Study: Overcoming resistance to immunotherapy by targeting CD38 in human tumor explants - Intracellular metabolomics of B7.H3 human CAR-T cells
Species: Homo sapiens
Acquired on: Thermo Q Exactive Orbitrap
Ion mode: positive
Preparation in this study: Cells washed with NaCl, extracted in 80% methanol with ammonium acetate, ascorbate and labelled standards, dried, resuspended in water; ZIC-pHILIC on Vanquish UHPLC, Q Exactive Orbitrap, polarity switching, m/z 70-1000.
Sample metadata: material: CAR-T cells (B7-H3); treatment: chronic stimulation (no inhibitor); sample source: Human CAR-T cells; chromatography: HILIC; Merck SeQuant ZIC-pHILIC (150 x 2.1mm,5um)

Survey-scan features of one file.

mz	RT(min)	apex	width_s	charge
112.087	2.97	1.5e7	5	-
98.071	2.97	1.2e7	5	-
73.076	2.97	1.1e7	5	-
101.071	2.97	9.2e6	5	-
140.082	2.97	7.1e6	5	-
137.082	2.97	6.4e6	5	-
154.098	2.97	6.1e6	3	1
97.076	2.97	5.9e6	5	-
110.071	2.97	5.6e6	5	-
151.098	2.97	4.7e6	5	-
122.071	2.97	4.3e6	5	-
124.059	2.97	4.3e6	6	1
115.087	2.97	3.8e6	5	-
117.066	2.97	3.7e6	5	-
113.071	2.97	3.4e6	5	-
128.082	2.97	3.4e6	5	-
126.066	2.97	3.3e6	5	-
182.093	2.97	3.3e6	19	1
152.082	2.97	3.3e6	12	-
170.093	2.97	3.0e6	5	-
156.077	2.97	3.0e6	6	-
102.066	2.97	2.9e6	8	-
169.109	2.97	2.9e6	5	-
179.093	2.97	2.8e6	5	-
164.082	2.97	2.8e6	36	-
193.109	2.97	2.8e6	5	-
126.103	2.97	2.8e6	6	-
141.077	2.97	2.7e6	5	-
142.098	2.97	2.6e6	7	-
181.109	2.97	2.5e6	5	-
138.066	2.97	2.4e6	5	-
139.098	2.97	2.4e6	5	-
163.098	2.97	2.4e6	5	-
125.082	2.97	2.4e6	5	-
127.087	2.97	2.3e6	5	-
114.066	2.97	2.3e6	5	-
149.082	2.97	2.2e6	5	-
85.076	2.97	2.2e6	6	-
197.104	2.97	2.2e6	7	-
145.097	2.97	2.2e6	5	-
111.092	2.97	2.2e6	5	-
131.082	2.97	2.1e6	5	-
138.103	2.97	2.1e6	5	-
168.113	2.97	2.1e6	5	-
165.114	2.97	2.1e6	5	-
184.108	2.97	2.0e6	5	-
155.082	3.01	1.9e7	32	1
135.085	3.01	4.5e6	14	-
186.076	3.01	4.2e6	39	1
123.055	3.03	9.8e7	9	1
243.098	3.03	8.6e7	15	1
134.081	3.03	6.8e7	15	1
74.060	3.03	3.0e6	15	-
141.066	3.07	6.8e6	6	-
201.087	3.09	2.7e6	19	-
246.170	3.13	6.5e6	21	-
90.055	3.13	5.3e6	13	1
141.066	3.15	1.1e7	9	1
264.108	3.17	2.1e6	28	1
192.087	3.21	7.6e7	13	1
120.066	3.21	2.0e7	16	1
200.056	3.21	8.3e6	19	-
188.080	3.21	6.8e6	26	-
136.087	3.21	3.5e6	21	1
216.050	3.23	3.5e6	12	1
156.066	3.23	2.5e6	18	1
184.108	3.26	2.7e6	16	1
113.071	3.30	8.0e6	13	1
232.082	3.34	1.2e7	16	1
187.072	3.34	7.8e6	16	1
140.071	3.34	3.1e6	11	1
288.119	3.42	4.3e6	18	1
326.125	3.46	2.7e6	9	1
301.103	3.46	2.5e6	30	1
222.097	3.54	6.9e6	16	-
185.092	3.56	3.4e7	20	1
169.061	3.58	1.1e7	14	1
202.071	3.60	8.3e6	16	1
184.061	3.62	4.9e6	14	1
245.066	3.64	3.8e6	12	1
187.060	3.64	3.5e6	13	1
200.056	3.65	1.3e7	12	1
95.061	3.65	3.9e6	14	1
113.071	3.67	4.8e7	13	1
127.087	3.67	3.0e7	22	1
121.040	3.67	3.7e6	16	1
145.072	3.67	2.6e6	13	-
232.154	3.67	2.1e6	21	1
139.050	3.69	2.5e6	19	-
153.066	3.69	2.1e6	20	-
171.077	3.71	1.7e7	16	1
199.080	3.71	4.9e6	13	1
195.077	3.71	4.9e6	19	1
85.076	3.71	4.2e6	5	-
235.069	3.71	2.3e6	17	1
213.087	3.73	6.7e6	22	-
170.081	3.73	4.6e6	16	-
112.087	3.75	1.1e7	5	-
98.071	3.75	9.7e6	5	-
83.060	3.75	9.7e6	20	-
101.071	3.75	7.1e6	5	1
73.076	3.75	6.7e6	5	-
140.082	3.75	5.7e6	5	-
137.082	3.75	5.2e6	5	-
125.071	3.75	4.5e6	30	-
99.055	3.75	4.4e6	8	-
151.098	3.75	3.9e6	5	-
122.071	3.75	3.9e6	5	-
110.071	3.75	3.9e6	5	-
97.076	3.75	3.4e6	5	-
154.098	3.75	3.2e6	5	-
170.093	3.75	3.1e6	15	-
126.066	3.75	3.0e6	9	-
111.055	3.75	2.8e6	15	-
156.077	3.75	2.4e6	5	-
155.093	3.75	2.3e6	5	-
167.093	3.75	2.3e6	5	-
126.055	3.75	2.3e6	16	-
179.093	3.75	2.3e6	5	-
117.066	3.75	2.2e6	5	-
128.082	3.75	2.2e6	5	-
152.082	3.75	2.2e6	14	-
102.066	3.75	2.1e6	5	-
163.098	3.75	2.1e6	5	-
193.109	3.75	2.1e6	5	-
125.082	3.75	2.1e6	5	-
131.034	3.81	4.3e6	13	1
143.082	3.83	1.4e7	15	1
150.076	3.83	1.1e7	31	1
112.087	3.83	5.9e6	5	-
73.076	3.83	5.0e6	5	-
98.071	3.83	4.1e6	5	-
137.082	3.83	2.8e6	5	-
216.087	3.83	2.3e6	21	1
85.076	3.93	2.7e6	5	-
150.113	3.93	2.4e6	12	1
112.087	3.95	5.3e6	5	-
98.071	3.95	3.8e6	5	-
140.082	3.95	3.5e6	5	-
137.082	3.95	3.0e6	5	-
154.098	3.95	2.1e6	5	-
180.078	3.96	2.4e6	10	-
148.061	3.98	2.3e6	8	-
215.066	4.00	2.2e6	33	-
279.059	4.02	4.2e6	30	-
343.114	4.02	3.0e6	24	1
226.119	4.06	2.1e6	27	1
172.061	4.08	9.7e6	12	1
215.103	4.08	6.3e6	20	-
252.108	4.08	5.7e6	19	-
230.066	4.08	2.4e6	14	1
232.082	4.12	6.3e6	14	1
180.095	4.12	4.1e6	21	-
206.083	4.12	2.7e6	32	-
98.071	4.12	2.6e6	5	-
85.076	4.12	2.4e6	5	-
257.077	4.14	3.3e7	33	1
162.076	4.14	1.0e7	35	-
180.087	4.16	6.5e8	35	1
181.084	4.16	2.3e6	35	-
74.060	4.18	3.7e6	10	-
367.152	4.18	2.8e6	23	1
130.050	4.20	4.2e6	5	-
120.066	4.24	8.8e6	22	-
284.060	4.24	6.5e6	29	-
368.136	4.25	8.6e6	15	1
148.061	4.25	4.5e6	16	-
302.071	4.25	2.9e6	13	1
472.110	4.25	2.5e6	14	-
180.095	4.27	4.0e6	9	-
157.097	4.29	1.3e7	24	1
85.076	4.29	3.3e6	5	-
386.146	4.29	2.5e6	12	1
367.139	4.29	2.2e6	15	-
130.050	4.31	1.0e7	13	1
180.080	4.31	4.6e6	29	-
180.095	4.37	3.3e6	16	-
125.071	4.39	8.0e6	10	1
112.039	4.39	6.2e6	9	1
148.061	4.39	4.5e6	8	-
136.062	4.41	1.2e7	14	1
73.076	4.41	3.8e6	5	-
155.082	4.41	3.1e6	16	1
186.076	4.41	3.1e6	13	1
98.071	4.41	2.8e6	5	-
143.082	4.43	8.1e7	17	1
210.134	4.49	1.4e8	17	1
114.066	4.49	6.1e6	5	-
298.103	4.49	4.2e6	52	-
129.066	4.53	2.7e6	6	-
219.142	4.55	3.6e6	21	1
297.108	4.55	3.1e6	32	1
164.118	4.55	2.6e6	12	1
204.087	4.56	9.8e6	16	1
124.087	4.56	7.0e6	13	1
214.071	4.56	5.2e6	19	1
141.066	4.56	2.3e6	9	-
117.085	4.62	8.8e7	15	1
218.139	4.62	3.4e7	23	-
114.066	4.62	2.8e7	14	1
83.060	4.62	4.7e6	28	-
129.066	4.64	5.7e6	10	1
201.087	4.64	3.4e6	22	-
405.133	4.64	3.0e6	13	1
289.055	4.66	1.3e8	21	1
311.037	4.66	1.2e7	17	1
129.105	4.66	4.5e6	5	-
327.011	4.66	2.4e6	19	1
392.119	4.66	2.4e6	21	1
212.103	4.66	2.1e6	19	1
215.103	4.68	8.1e6	17	-
144.102	4.70	2.1e6	22	1
278.087	4.74	3.6e6	17	1
104.071	4.74	2.5e6	25	-
436.109	4.76	3.2e6	23	-
120.066	4.78	5.5e6	19	-
198.088	4.78	2.1e6	36	-
173.045	4.82	5.6e6	28	1
155.034	4.82	4.4e6	23	1
454.135	4.82	2.2e6	14	1
464.162	4.83	1.4e7	15	1
120.066	4.89	7.8e6	7	-
111.081	4.89	5.3e6	9	-
230.114	4.89	3.4e6	19	1
176.114	4.91	1.7e8	16	1
129.105	4.91	9.1e7	16	-
166.086	4.91	2.1e7	15	1
120.081	4.91	1.5e7	13	1
175.110	4.91	1.3e7	15	-
128.101	4.91	6.6e6	16	-
83.060	4.91	5.6e6	153	-
250.092	4.91	5.4e6	27	-
98.071	4.91	2.9e6	20	-
157.061	5.03	7.3e6	37	-
129.066	5.05	2.9e6	17	-
187.108	5.11	1.6e7	15	1
231.098	5.13	3.3e7	28	1
104.071	5.13	6.7e6	27	-
186.076	5.14	3.2e6	21	1
112.087	5.16	7.3e6	5	-
204.087	5.16	6.1e6	24	1
137.082	5.16	3.7e6	5	-
140.082	5.16	3.5e6	16	-
151.098	5.16	2.7e6	5	-
122.071	5.16	2.5e6	5	-
158.118	5.20	6.1e7	16	1
185.092	5.20	3.8e7	21	1
140.107	5.20	1.0e7	13	1
291.119	5.20	6.8e6	19	1
111.081	5.20	6.2e6	12	1
124.063	5.20	2.6e6	13	1
167.082	5.20	2.1e6	24	-
415.099	5.22	2.1e6	43	1
137.046	5.26	5.7e6	16	-
120.066	5.28	1.2e7	50	-
102.055	5.28	2.4e6	38	-
148.061	5.30	6.2e7	59	1
202.071	5.30	1.9e7	16	1
137.071	5.30	1.2e7	16	1
154.098	5.32	3.8e6	22	-
155.082	5.36	8.1e6	17	1
142.050	5.36	3.2e6	16	1
173.092	5.38	1.4e8	16	1
139.119	5.42	5.4e7	6	-
130.159	5.42	4.2e6	156	-
104.071	5.44	5.0e6	38	-
139.119	5.49	7.6e7	5	-
158.118	5.49	2.9e7	5	-
111.055	5.49	2.1e6	19	-
132.102	5.51	2.9e7	17	1
92.110	5.53	1.2e7	17	-
86.097	5.53	6.2e6	16	-
124.087	5.55	5.6e6	49	-
138.116	5.55	3.3e6	17	-
230.114	5.61	6.0e6	19	1
73.076	5.63	7.4e6	5	-
98.071	5.63	4.1e6	5	-
137.082	5.63	2.7e6	13	-
204.123	5.76	2.8e7	18	1
162.076	5.84	2.1e6	25	1
215.066	5.86	2.2e6	55	1
195.038	5.90	3.1e6	15	1
311.168	5.92	2.8e6	15	-
138.116	5.98	2.6e6	16	-
118.086	6.00	1.6e8	16	1
139.119	6.00	7.8e7	18	1
92.110	6.00	1.6e7	16	-
119.090	6.00	9.1e6	15	1
86.097	6.00	7.0e6	18	1
217.082	6.00	3.1e6	15	1
155.054	6.17	2.3e7	14	1
173.056	6.19	1.1e7	15	1
133.072	6.19	9.6e6	13	1
188.071	6.29	2.7e6	19	1
205.097	6.29	2.3e6	18	1
184.108	6.31	4.2e6	23	1
73.076	6.31	3.3e6	5	-
156.072	6.35	7.4e7	21	-
203.103	6.35	3.0e7	18	1
138.049	6.35	2.3e7	21	-
150.059	6.35	7.8e6	13	1
102.055	6.35	5.1e6	11	-
109.064	6.35	3.6e6	20	-
158.068	6.35	3.5e6	21	-
155.069	6.39	3.3e6	20	-
125.071	6.41	4.9e6	30	-
172.108	6.45	1.1e7	16	1
142.098	6.47	3.2e6	23	-
118.123	6.47	2.2e6	11	1
146.118	6.51	4.4e7	11	1
102.055	6.51	7.0e6	20	1
141.066	6.51	3.4e6	6	-
90.055	6.52	5.5e6	25	1
232.082	6.56	2.9e6	18	1
141.066	6.58	4.7e6	5	1
159.077	6.58	4.5e6	15	1
141.066	6.64	4.2e6	6	-
119.082	6.66	2.8e6	31	1
166.108	6.68	8.7e6	13	1
166.098	6.78	9.6e6	19	1
227.086	6.78	5.7e6	14	1
104.071	6.88	4.1e6	69	-
144.982	6.94	2.1e6	203	-
173.056	6.95	4.3e6	15	1
195.038	6.95	2.8e6	10	1
245.077	7.01	3.6e7	8	1
287.087	7.01	5.7e6	13	1
350.098	7.01	5.4e6	6	1
155.082	7.01	2.8e6	17	1
256.093	7.03	1.1e8	6	1
257.077	7.03	4.6e7	6	1
276.071	7.03	1.1e7	6	1
214.071	7.03	1.0e7	7	1
275.087	7.03	9.3e6	8	1
201.087	7.03	7.1e6	8	1
127.050	7.03	6.3e6	6	1
347.109	7.03	4.8e6	6	1
212.103	7.03	4.2e6	7	1
340.114	7.03	4.1e6	7	1
184.108	7.03	4.1e6	9	1
278.075	7.03	3.3e6	7	1
167.082	7.03	3.1e6	9	1
186.040	7.03	2.6e6	7	1
358.125	7.03	2.6e6	9	1
220.082	7.03	2.4e6	7	-
149.071	7.03	2.1e6	8	-
139.050	7.05	1.5e7	7	1
190.108	7.05	6.3e6	8	1
369.093	7.05	5.4e6	8	1
154.050	7.05	2.8e6	6	-
228.098	7.05	2.8e6	12	1
353.119	7.05	2.4e6	8	1
171.077	7.05	2.1e6	8	-
202.119	7.07	2.4e6	24	1
157.061	7.11	2.9e7	10	1
118.086	7.13	1.7e7	8	1
170.093	7.13	7.8e6	12	1
292.114	7.15	2.5e6	10	1
124.100	7.17	4.9e7	12	-
77.091	7.17	1.1e7	12	-
88.076	7.17	9.4e6	14	1
303.082	7.19	7.1e6	13	1
146.081	7.23	5.1e7	12	1
103.039	7.23	2.6e6	8	-
102.055	7.24	1.3e7	9	1
278.123	7.24	3.1e6	12	1
75.076	7.24	2.9e6	5	-
120.066	7.26	1.8e8	16	1
121.069	7.26	8.2e6	15	1
84.045	7.26	3.5e6	10	-
203.103	7.32	9.6e6	5	1
229.082	7.34	7.5e6	14	-
116.071	7.36	1.5e8	14	1
122.085	7.38	3.7e8	13	1
121.081	7.38	1.3e7	14	-
75.076	7.38	1.2e7	14	-
70.065	7.38	2.9e6	14	-
121.088	7.38	2.3e6	14	1
117.074	7.40	8.9e6	10	1
257.077	7.46	4.6e6	14	1
175.072	7.46	3.1e6	16	1
132.102	7.50	4.1e6	70	-
104.071	7.50	3.0e6	5	-
247.093	7.51	3.3e7	15	1
115.039	7.51	2.6e6	8	-
130.068	7.51	2.5e6	5	-
83.060	7.53	4.9e6	83	-
256.093	7.55	4.0e8	15	1
212.103	7.57	3.7e7	15	1
184.108	7.57	5.7e6	17	1
166.098	7.57	4.4e6	19	-
257.090	7.57	3.5e6	17	-
122.081	7.59	2.6e6	13	-
192.109	7.61	7.2e7	14	-
263.076	7.61	3.4e7	21	1
174.085	7.61	1.5e7	15	-
245.066	7.61	1.0e7	22	1
182.081	7.61	9.1e6	14	1
130.068	7.61	5.9e6	13	-
191.106	7.61	4.8e6	13	-
